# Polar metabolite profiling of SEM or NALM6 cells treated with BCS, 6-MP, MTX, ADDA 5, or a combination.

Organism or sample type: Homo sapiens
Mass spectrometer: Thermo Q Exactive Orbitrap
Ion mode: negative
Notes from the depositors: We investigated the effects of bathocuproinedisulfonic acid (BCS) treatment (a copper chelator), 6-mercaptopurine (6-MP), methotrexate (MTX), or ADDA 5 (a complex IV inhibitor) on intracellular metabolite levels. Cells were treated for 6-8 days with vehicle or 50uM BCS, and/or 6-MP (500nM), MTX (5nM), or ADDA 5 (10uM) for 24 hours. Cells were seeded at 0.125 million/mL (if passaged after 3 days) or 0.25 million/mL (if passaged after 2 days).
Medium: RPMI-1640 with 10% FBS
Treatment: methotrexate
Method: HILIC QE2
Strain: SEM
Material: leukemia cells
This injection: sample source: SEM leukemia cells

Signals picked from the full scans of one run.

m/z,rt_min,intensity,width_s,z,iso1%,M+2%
194.929,12.33,4.1e5,15,-,-,-
174.042,12.33,2.8e5,17,-,-,-
318.095,12.33,2.2e5,14,1,15,-
124.018,12.35,1.8e6,15,1,7,-
216.016,12.35,1.6e6,18,1,8,-
123.010,12.35,1.2e6,17,-,-,-
125.026,12.35,7.8e5,17,1,8,-
365.037,12.35,3.2e5,18,-,-,-
216.910,12.35,2.4e5,30,-,-,-
103.004,12.38,3.0e5,46,-,-,-
318.047,12.40,2.9e5,29,1,12,-
220.047,12.40,2.1e5,18,-,-,-
305.063,12.42,3.6e5,14,1,13,-
133.016,12.43,9.4e5,46,-,-,-
244.047,12.45,4.2e5,14,-,-,-
290.968,12.45,2.5e5,15,-,-,-
423.023,12.45,2.1e5,11,1,5,-
422.039,12.45,2.0e5,19,1,8,-
145.016,12.48,1.4e6,57,-,-,-
289.068,12.50,4.5e5,12,1,8,-
338.990,12.50,3.0e5,23,-,-,-
207.016,12.53,2.8e6,17,1,7,-
163.026,12.53,1.7e6,15,1,5,-
361.053,12.53,3.3e5,14,-,-,-
124.000,12.55,1.4e6,24,-,-,-
360.069,12.57,6.0e5,14,1,12,-
310.989,12.58,2.0e5,15,-,-,-
477.101,12.60,1.4e6,16,1,20,5
251.470,12.60,5.0e5,15,-,-,-
108.005,12.60,3.0e5,18,-,-,-
453.090,12.60,2.2e5,36,-,-,-
481.978,12.63,1.4e6,15,1,12,-
503.946,12.63,3.5e5,17,1,26,15
359.026,12.63,2.3e5,16,-,-,-
201.041,12.63,2.1e5,17,-,-,-
219.015,12.63,2.0e5,12,-,-,-
138.021,12.65,9.5e5,81,-,-,-
421.063,12.65,4.6e5,18,-,-,-
344.978,12.67,3.1e5,15,-,-,-
449.058,12.68,2.9e5,12,1,18,-
382.064,12.70,1.4e6,15,-,-,-
381.049,12.70,3.7e5,15,-,-,-
198.059,12.70,3.0e5,8,-,-,-
247.010,12.73,6.9e5,14,-,-,-
360.058,12.73,4.9e5,21,-,-,-
274.057,12.73,3.2e5,17,1,18,-
153.947,12.73,2.7e5,9,-,-,-
140.037,12.73,2.7e5,20,-,-,-
335.063,12.75,1.1e6,81,-,-,-
337.042,12.75,5.0e5,30,-,-,-
184.026,12.75,2.1e5,17,-,-,-
197.915,12.78,7.0e5,11,-,-,-
197.975,12.78,7.0e5,14,-,-,-
107.992,12.78,6.2e5,17,-,-,-
153.991,12.78,5.7e5,12,-,-,-
154.004,12.78,4.9e5,8,-,-,-
304.079,12.78,4.6e5,9,1,15,-
166.016,12.78,3.1e5,15,-,-,-
390.069,12.80,7.7e5,15,1,16,-
136.995,12.80,7.3e5,18,-,-,-
168.985,12.80,7.2e5,17,-,-,-
154.998,12.80,5.5e5,18,-,-,-
219.969,12.80,4.4e5,18,-,-,-
125.008,12.80,3.1e5,18,-,-,-
330.047,12.80,2.6e5,17,1,32,-
167.990,12.80,2.6e5,15,-,-,-
458.903,12.80,2.6e5,30,1,25,47
418.963,12.80,2.3e5,14,1,15,-
108.005,12.83,2.1e6,14,-,-,-
151.995,12.83,2.1e6,15,1,8,26
110.993,12.83,2.0e6,18,1,6,-
198.062,12.83,8.9e5,14,-,-,-
135.988,12.83,8.8e5,17,-,-,-
124.996,12.83,6.8e5,18,-,-,-
138.987,12.83,5.8e5,18,-,-,-
197.972,12.83,4.3e5,11,-,-,-
154.049,12.83,3.6e5,14,-,-,-
518.091,12.83,2.9e5,20,1,30,-
154.995,12.83,2.3e5,18,-,-,-
259.046,12.85,2.5e5,18,-,-,-
116.984,12.85,2.5e6,12,-,-,-
198.987,12.85,1.1e6,17,-,-,-
197.912,12.85,6.4e5,6,-,-,-
462.062,12.85,2.8e5,15,1,23,-
123.996,12.85,2.4e5,14,-,-,-
154.986,12.85,2.3e5,17,-,-,-
137.037,12.85,2.1e5,411,-,-,-
267.072,12.87,3.5e5,15,-,-,-
319.031,12.88,9.1e5,15,-,-,-
339.058,12.88,6.1e5,14,1,12,-
139.995,12.88,3.0e5,18,-,-,-
226.019,12.90,2.7e5,41,-,-,-
461.058,12.90,1.3e6,15,-,-,-
172.027,12.90,6.7e5,42,-,-,-
287.041,12.90,3.2e5,15,1,16,-
94.981,12.93,2.6e6,149,-,-,-
169.993,12.93,1.2e6,32,-,-,-
251.041,12.93,2.3e5,14,-,-,-
349.042,12.95,3.7e5,11,-,-,-
236.998,12.95,2.2e5,26,-,-,-
